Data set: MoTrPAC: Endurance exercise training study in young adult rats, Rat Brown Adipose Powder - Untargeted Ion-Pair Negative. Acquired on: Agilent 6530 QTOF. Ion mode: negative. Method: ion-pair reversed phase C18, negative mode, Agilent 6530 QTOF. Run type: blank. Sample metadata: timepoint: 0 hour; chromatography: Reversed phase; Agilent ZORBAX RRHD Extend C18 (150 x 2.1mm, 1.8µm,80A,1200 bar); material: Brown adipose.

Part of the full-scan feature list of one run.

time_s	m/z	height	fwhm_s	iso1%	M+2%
375	374.930	3.2e3	9	-	-
375	490.987	3.1e3	13	-	-
375	578.910	2.6e3	9	-	-
375	636.893	2.5e3	8	-	-
375	481.987	2.5e3	14	-	-
375	343.032	2.4e3	9	-	-
375	612.901	2.3e3	9	-	-
375	593.021	2.2e3	7	-	-
375	556.877	2.2e3	9	-	-
375	669.005	2.1e3	11	-	-
375	463.126	2.0e3	10	-	-
375	425.033	1.9e3	9	-	-
375	710.993	1.8e3	9	-	-
375	696.874	1.7e3	8	-	-
375	103.041	1.7e3	8	-	-
375	632.870	1.6e3	18	-	-
375	670.979	1.5e3	12	-	-
375	393.965	1.5e3	6	-	-
375	782.920	1.5e3	6	-	-
376	118.927	4.4e3	13	-	-
376	582.960	4.3e3	11	-	-
376	592.939	3.1e3	10	-	-
376	300.983	3.1e3	5	-	-
376	554.885	2.7e3	9	-	-
376	682.951	2.5e3	13	-	-
376	538.998	2.1e3	11	-	-
376	234.868	2.1e3	11	-	-
376	336.970	1.9e3	21	-	-
376	638.962	1.9e3	12	-	-
376	734.899	1.9e3	13	-	-
376	384.922	1.9e3	9	-	-
376	736.882	1.8e3	9	-	-
376	724.930	1.7e3	9	-	-
376	364.966	1.7e3	5	-	-
376	572.990	1.6e3	8	-	-
376	118.970	1.6e3	14	-	-
377	494.933	4.5e3	9	-	-
377	394.961	4.1e3	18	-	-
377	628.993	4.1e3	9	-	-
377	412.929	4.0e3	10	-	-
377	680.959	4.0e3	9	-	-
377	536.917	3.6e3	12	-	-
377	265.042	3.6e3	8	-	-
377	500.963	3.5e3	8	-	-
377	238.970	3.4e3	13	-	-
377	562.976	3.3e3	4	-	-
377	396.877	3.0e3	7	-	-
377	276.941	2.9e3	20	-	-
377	452.918	2.9e3	14	-	-
377	261.030	2.8e3	6	-	-
377	704.976	2.7e3	10	-	-
377	432.954	2.4e3	13	-	-
377	706.950	2.2e3	10	-	-
377	212.921	2.1e3	5	-	-
377	513.956	2.0e3	9	-	-
377	694.899	2.0e3	8	-	-
377	674.944	1.9e3	10	-	-
377	317.983	1.9e3	13	-	-
377	212.947	1.8e3	9	-	-
377	282.960	1.8e3	7	-	-
377	740.926	1.7e3	6	-	-
377	654.876	1.7e3	7	-	-
377	746.958	1.7e3	5	-	-
377	758.922	1.7e3	8	-	-
377	302.918	1.6e3	8	-	-
377	420.927	1.6e3	9	-	-
377	500.104	1.5e3	10	-	-
378	378.908	4.5e3	11	-	-
378	506.005	3.8e3	13	-	-
378	492.946	3.4e3	11	-	-
378	532.920	3.2e3	12	-	-
378	552.897	3.2e3	18	-	-
378	517.957	3.1e3	11	-	-
378	564.966	3.0e3	12	-	-
378	478.880	2.8e3	9	-	-
378	545.014	2.6e3	26	-	-
378	368.922	2.4e3	18	-	-
378	220.996	2.4e3	24	-	-
378	284.992	2.3e3	10	-	-
378	320.970	1.9e3	8	-	-
378	231.980	1.6e3	12	-	-
378	388.908	1.5e3	5	-	-
380	375.996	2.0e3	34	-	-
380	575.951	1.9e3	12	-	-
381	502.970	4.3e3	15	-	-
381	614.004	3.5e3	11	-	-
381	292.008	3.0e3	9	-	-
381	204.968	2.7e3	10	-	-
381	502.050	2.5e3	8	-	-
381	526.961	2.3e3	12	-	-
381	662.008	2.2e3	8	-	-
381	523.036	1.9e3	5	-	-
381	368.968	1.8e3	10	-	-
381	601.955	1.7e3	10	-	-
382	519.109	4.5e3	4	-	-
382	324.997	4.3e3	6	-	-
382	490.016	4.1e3	7	-	-
382	362.905	4.0e3	6	-	-
382	247.014	3.9e3	9	-	-
382	131.917	3.8e3	48	-	-
